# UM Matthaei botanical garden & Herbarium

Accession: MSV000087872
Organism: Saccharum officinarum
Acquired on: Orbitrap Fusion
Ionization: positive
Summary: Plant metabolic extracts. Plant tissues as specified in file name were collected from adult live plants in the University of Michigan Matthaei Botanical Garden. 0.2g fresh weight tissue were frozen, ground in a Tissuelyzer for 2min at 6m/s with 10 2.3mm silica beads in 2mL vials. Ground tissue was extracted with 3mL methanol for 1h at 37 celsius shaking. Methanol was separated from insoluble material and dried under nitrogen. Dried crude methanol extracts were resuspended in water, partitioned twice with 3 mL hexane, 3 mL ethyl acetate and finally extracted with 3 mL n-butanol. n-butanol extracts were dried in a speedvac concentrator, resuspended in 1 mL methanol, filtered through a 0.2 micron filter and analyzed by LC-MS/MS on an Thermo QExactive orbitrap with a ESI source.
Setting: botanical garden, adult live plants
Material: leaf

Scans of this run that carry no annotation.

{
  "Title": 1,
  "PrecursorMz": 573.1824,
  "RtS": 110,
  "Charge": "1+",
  "data": {"439.142": 65.4,"157.029": 100.0,"95.011": 83.4}
}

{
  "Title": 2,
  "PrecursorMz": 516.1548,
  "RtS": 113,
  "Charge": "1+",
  "data": {"365.106": 100.0,"334.661": 4.2,"203.053": 13.0,"185.042": 12.2,"174.039": 28.0}
}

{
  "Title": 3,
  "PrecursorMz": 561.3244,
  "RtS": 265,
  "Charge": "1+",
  "data": {"561.324": 100.0,"531.314": 0.9,"399.107": 16.6,"381.260": 2.6,"381.097": 12.5,"355.081": 13.2,"337.071": 8.4,"327.086": 1.3,"325.198": 1.2,"325.070": 1.5,"313.071": 0.6,"312.245": 0.8,"299.055": 2.0,"260.935": 0.6}
}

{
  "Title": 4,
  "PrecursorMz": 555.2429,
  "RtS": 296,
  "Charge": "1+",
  "data": {"555.240": 100.0,"525.231": 44.1,"493.241": 1.8,"411.169": 1.4,"347.095": 36.4,"340.093": 1.8,"323.092": 2.6,"179.143": 1.7,"109.029": 1.9}
}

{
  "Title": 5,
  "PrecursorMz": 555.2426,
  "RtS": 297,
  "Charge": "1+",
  "data": {"555.237": 100.0,"525.229": 40.7,"493.236": 2.5,"453.176": 3.9,"449.118": 3.7,"411.166": 8.3,"393.222": 3.4,"347.094": 30.3,"340.092": 7.9,"323.091": 14.0,"219.018": 2.9,"163.038": 4.4,"127.039": 4.3,"109.029": 12.3}
}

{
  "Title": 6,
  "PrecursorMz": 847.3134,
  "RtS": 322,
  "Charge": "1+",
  "data": {"823.823": 6.7,"746.410": 6.2,"609.225": 10.8,"591.218": 8.0,"491.804": 6.0,"465.187": 100.0,"447.176": 75.6,"429.165": 13.8,"334.803": 7.0,"334.770": 8.6,"303.134": 34.4,"285.123": 54.1,"163.039": 55.9,"127.039": 7.3}
}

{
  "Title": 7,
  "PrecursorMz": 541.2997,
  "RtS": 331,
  "data": {"541.298": 100.0,"523.287": 7.0,"505.278": 1.6,"497.246": 1.1,"497.178": 14.1,"455.167": 3.0,"383.205": 0.9,"381.224": 0.7,"334.784": 1.7,"334.745": 1.0,"293.114": 4.3,"289.052": 1.9,"245.064": 0.7,"127.039": 1.0}
}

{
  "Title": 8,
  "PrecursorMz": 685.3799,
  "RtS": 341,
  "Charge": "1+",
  "data": {"685.376": 100.0,"667.364": 55.1,"541.337": 11.5,"145.114": 4.6,"112.993": 4.8,"67.910": 5.0}
}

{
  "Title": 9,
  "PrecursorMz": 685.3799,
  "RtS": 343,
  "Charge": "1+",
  "data": {"685.376": 100.0,"667.364": 43.2,"541.337": 11.4,"529.330": 4.9,"523.285": 7.5,"499.326": 6.6,"487.860": 5.4,"465.351": 6.0,"105.094": 4.2}
}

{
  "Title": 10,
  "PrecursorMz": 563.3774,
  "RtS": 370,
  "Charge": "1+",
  "data": {"552.851": 4.3,"416.716": 3.4,"369.224": 5.1,"334.853": 10.1,"334.813": 5.8,"329.193": 13.6,"299.181": 5.9,"283.151": 22.7,"253.141": 74.5,"223.130": 57.9,"207.099": 100.0,"193.120": 8.6,"177.088": 93.7,"131.107": 4.4}
}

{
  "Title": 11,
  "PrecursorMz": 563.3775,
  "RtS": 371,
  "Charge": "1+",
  "data": {"479.067": 3.7,"369.226": 4.5,"329.192": 21.2,"328.877": 3.7,"318.375": 4.4,"315.085": 7.4,"283.150": 27.8,"253.167": 4.7,"253.141": 79.0,"223.130": 45.8,"207.099": 99.5,"193.120": 14.7,"177.088": 100.0,"131.107": 3.9}
}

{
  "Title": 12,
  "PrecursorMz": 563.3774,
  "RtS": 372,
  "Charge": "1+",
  "data": {"509.180": 3.5,"369.224": 5.7,"329.193": 17.3,"315.087": 4.1,"299.182": 5.3,"283.152": 22.6,"253.141": 74.7,"251.123": 4.9,"223.130": 44.4,"207.099": 100.0,"193.120": 10.7,"177.088": 92.1,"131.107": 3.8,"97.063": 3.1}
}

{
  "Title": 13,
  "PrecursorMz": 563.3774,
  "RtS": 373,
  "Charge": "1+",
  "data": {"550.649": 4.2,"369.225": 5.2,"334.857": 11.1,"334.817": 6.8,"329.192": 20.4,"299.185": 4.5,"283.151": 26.8,"253.166": 5.1,"253.141": 73.9,"223.130": 49.6,"207.099": 100.0,"193.120": 11.6,"177.088": 93.7,"131.107": 5.6}
}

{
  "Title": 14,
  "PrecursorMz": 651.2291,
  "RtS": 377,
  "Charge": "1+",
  "data": {"577.157": 3.2,"515.119": 43.5,"475.123": 5.1,"397.093": 7.6,"379.081": 4.0,"353.065": 100.0,"334.862": 8.7,"313.071": 25.8}
}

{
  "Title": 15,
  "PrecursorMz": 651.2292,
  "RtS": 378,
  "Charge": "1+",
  "data": {"515.118": 51.2,"415.105": 3.1,"410.710": 3.1,"397.091": 7.6,"379.082": 6.8,"353.065": 100.0,"334.868": 10.0,"334.830": 4.9,"313.070": 30.4}
}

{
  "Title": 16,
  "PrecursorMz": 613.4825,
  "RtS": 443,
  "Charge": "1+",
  "data": {"613.479": 100.0,"582.599": 7.7,"337.275": 11.8,"335.258": 21.7,"333.244": 9.2,"261.221": 17.1,"259.205": 15.5,"147.117": 10.8,"133.102": 11.6,"109.102": 9.2,"95.086": 12.6,"83.086": 11.0,"81.071": 13.3,"67.055": 8.2}
}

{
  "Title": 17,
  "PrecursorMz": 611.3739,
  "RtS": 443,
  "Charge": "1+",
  "data": {"611.373": 100.0,"579.346": 7.6,"562.357": 2.9,"493.275": 29.4,"465.278": 6.3,"447.546": 2.5,"433.253": 19.1,"355.069": 3.5,"347.179": 16.7,"334.893": 4.8,"334.860": 4.5,"334.821": 2.9,"85.088": 2.4,"82.931": 3.7}
}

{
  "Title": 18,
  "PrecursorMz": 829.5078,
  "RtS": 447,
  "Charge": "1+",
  "data": {"829.507": 100.0,"551.283": 11.2,"519.294": 24.6,"493.903": 3.9,"335.258": 3.6,"333.205": 8.9,"184.075": 3.8,"59.015": 3.4}
}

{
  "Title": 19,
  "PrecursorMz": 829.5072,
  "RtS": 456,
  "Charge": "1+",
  "data": {"829.506": 100.0,"827.263": 1.1,"678.777": 1.0,"667.449": 1.0,"649.634": 1.0,"615.296": 1.6,"603.297": 1.0,"551.282": 15.7,"519.293": 22.8,"415.109": 1.0,"335.258": 1.4,"333.203": 7.0,"184.073": 1.2,"67.055": 0.9}
}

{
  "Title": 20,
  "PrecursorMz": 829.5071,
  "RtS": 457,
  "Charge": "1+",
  "data": {"829.507": 100.0,"771.469": 1.0,"731.426": 1.2,"651.090": 0.9,"603.295": 1.2,"551.283": 16.5,"519.292": 21.6,"385.880": 1.0,"333.203": 5.3,"275.199": 0.9,"185.077": 0.9,"184.074": 1.8,"127.038": 0.8,"85.029": 1.2}
}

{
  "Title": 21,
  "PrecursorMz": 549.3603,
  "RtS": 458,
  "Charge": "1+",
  "data": {"369.224": 5.3,"315.177": 13.4,"283.151": 10.9,"269.135": 16.7,"253.141": 78.5,"239.125": 24.7,"223.130": 51.1,"209.115": 12.6,"207.099": 95.7,"193.120": 9.4,"179.104": 11.4,"177.088": 100.0,"163.073": 33.5,"131.107": 4.5}
}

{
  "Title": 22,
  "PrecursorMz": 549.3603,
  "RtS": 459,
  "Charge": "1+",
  "data": {"369.225": 6.1,"315.177": 10.8,"283.151": 10.7,"269.135": 18.2,"253.141": 68.4,"239.125": 26.5,"223.130": 49.3,"209.115": 10.9,"207.099": 100.0,"193.119": 10.3,"179.104": 14.8,"177.088": 99.0,"163.073": 35.8,"131.107": 6.0}
}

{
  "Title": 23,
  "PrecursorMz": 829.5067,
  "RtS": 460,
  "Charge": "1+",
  "data": {"829.506": 100.0,"771.448": 0.8,"746.438": 1.1,"739.387": 0.9,"700.159": 0.8,"667.466": 1.0,"600.193": 0.8,"551.283": 16.8,"519.293": 19.7,"333.204": 4.8,"243.084": 0.9,"184.073": 1.8,"91.039": 1.2,"81.070": 0.8}
}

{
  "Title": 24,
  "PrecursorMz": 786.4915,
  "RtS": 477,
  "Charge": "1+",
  "data": {"645.472": 38.1,"613.446": 59.5,"351.216": 3.5,"337.274": 4.3,"320.222": 5.8,"295.190": 15.2,"277.180": 100.0,"249.185": 14.2,"231.173": 7.2,"203.179": 4.4,"184.073": 75.1,"137.060": 17.0,"95.086": 3.1}
}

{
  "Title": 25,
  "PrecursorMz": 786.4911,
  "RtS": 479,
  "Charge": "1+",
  "data": {"645.472": 38.1,"613.446": 63.1,"337.274": 4.9,"320.223": 7.2,"295.190": 12.8,"277.180": 100.0,"249.185": 14.0,"231.174": 8.8,"185.077": 4.1,"184.073": 84.9,"137.060": 15.4,"111.044": 3.6,"95.086": 3.5}
}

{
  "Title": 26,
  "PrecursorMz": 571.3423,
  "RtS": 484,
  "data": {"571.342": 4.7,"553.502": 24.0,"535.491": 5.1,"509.305": 100.0,"423.232": 47.8,"281.267": 4.1,"280.263": 3.4,"263.258": 3.1,"262.253": 3.0}
}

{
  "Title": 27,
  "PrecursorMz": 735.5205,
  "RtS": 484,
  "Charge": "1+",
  "data": {"555.507": 4.4,"269.172": 20.6,"253.141": 29.1,"239.161": 5.7,"223.130": 100.0,"207.099": 21.7,"193.120": 69.8,"177.088": 78.5,"131.107": 6.7,"59.050": 4.5}
}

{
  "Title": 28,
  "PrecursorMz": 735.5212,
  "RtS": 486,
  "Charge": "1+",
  "data": {"339.213": 3.1,"269.172": 17.8,"253.140": 26.2,"239.161": 6.1,"223.130": 100.0,"207.099": 22.0,"193.120": 72.8,"177.088": 81.4,"131.107": 6.4,"59.050": 4.1}
}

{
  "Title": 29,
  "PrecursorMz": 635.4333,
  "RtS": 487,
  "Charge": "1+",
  "data": {"369.224": 4.6,"285.167": 5.1,"255.156": 6.0,"253.141": 44.3,"239.125": 18.7,"223.130": 88.9,"209.115": 10.5,"207.099": 44.5,"193.120": 34.6,"179.104": 30.3,"177.088": 100.0,"163.073": 21.4,"131.107": 6.2,"59.050": 4.7}
}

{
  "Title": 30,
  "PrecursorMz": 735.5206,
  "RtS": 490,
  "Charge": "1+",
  "data": {"555.506": 4.3,"269.172": 12.4,"267.156": 3.0,"253.141": 20.3,"239.161": 6.5,"223.130": 100.0,"209.151": 3.8,"207.099": 24.3,"193.120": 72.5,"177.088": 77.3,"131.107": 5.8,"59.050": 4.6}
}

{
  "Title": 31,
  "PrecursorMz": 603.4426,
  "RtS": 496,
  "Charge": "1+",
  "data": {"455.334": 8.2,"413.287": 5.7,"367.246": 10.7,"337.234": 14.5,"325.198": 4.9,"295.188": 23.7,"265.177": 5.2,"253.140": 6.5,"223.130": 22.5,"207.099": 24.2,"193.120": 30.6,"177.088": 100.0}
}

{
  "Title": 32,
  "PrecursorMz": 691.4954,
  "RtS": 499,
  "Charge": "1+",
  "data": {"295.188": 19.4,"269.172": 17.0,"265.178": 6.0,"253.141": 33.3,"239.161": 4.7,"223.130": 87.6,"207.099": 26.7,"193.120": 73.1,"177.088": 100.0,"131.107": 4.8,"59.050": 4.1}
}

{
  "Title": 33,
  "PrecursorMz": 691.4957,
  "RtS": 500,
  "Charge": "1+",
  "data": {"481.255": 6.3,"341.229": 3.8,"295.188": 19.3,"269.172": 14.0,"265.177": 5.2,"253.141": 28.7,"239.161": 4.6,"223.130": 85.5,"207.099": 27.4,"193.120": 69.0,"177.088": 100.0,"131.107": 3.8,"59.050": 3.5}
}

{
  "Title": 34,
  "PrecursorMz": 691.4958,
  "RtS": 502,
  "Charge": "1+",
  "data": {"341.229": 3.6,"295.188": 19.2,"269.172": 11.3,"265.177": 4.7,"253.141": 22.5,"239.162": 3.9,"223.130": 87.6,"207.099": 30.0,"193.120": 69.5,"177.088": 100.0,"131.107": 4.2,"59.050": 3.0}
}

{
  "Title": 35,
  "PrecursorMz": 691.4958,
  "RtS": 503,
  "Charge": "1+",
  "data": {"341.229": 4.0,"311.219": 3.2,"295.188": 23.3,"269.172": 9.4,"267.157": 3.1,"265.177": 4.5,"253.140": 19.8,"239.161": 4.1,"223.130": 87.2,"207.099": 29.7,"193.120": 68.2,"177.088": 100.0,"131.107": 4.0,"59.050": 3.1}
}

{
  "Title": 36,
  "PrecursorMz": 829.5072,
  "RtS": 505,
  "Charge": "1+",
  "data": {"829.500": 75.6,"811.496": 48.8,"743.437": 23.2,"702.430": 51.5,"701.421": 32.0,"691.402": 22.7,"662.406": 21.7,"661.394": 21.8,"647.376": 37.6,"591.313": 56.6,"578.306": 35.1,"551.283": 24.4,"519.292": 100.0,"385.183": 34.2}
}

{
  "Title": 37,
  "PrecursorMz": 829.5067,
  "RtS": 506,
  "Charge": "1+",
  "data": {"829.502": 81.2,"811.501": 37.4,"743.435": 54.0,"734.423": 19.0,"719.433": 18.8,"702.433": 53.1,"701.423": 24.2,"647.376": 27.5,"605.328": 21.4,"591.315": 45.8,"578.304": 29.7,"551.282": 19.7,"519.294": 100.0,"385.183": 19.8}
}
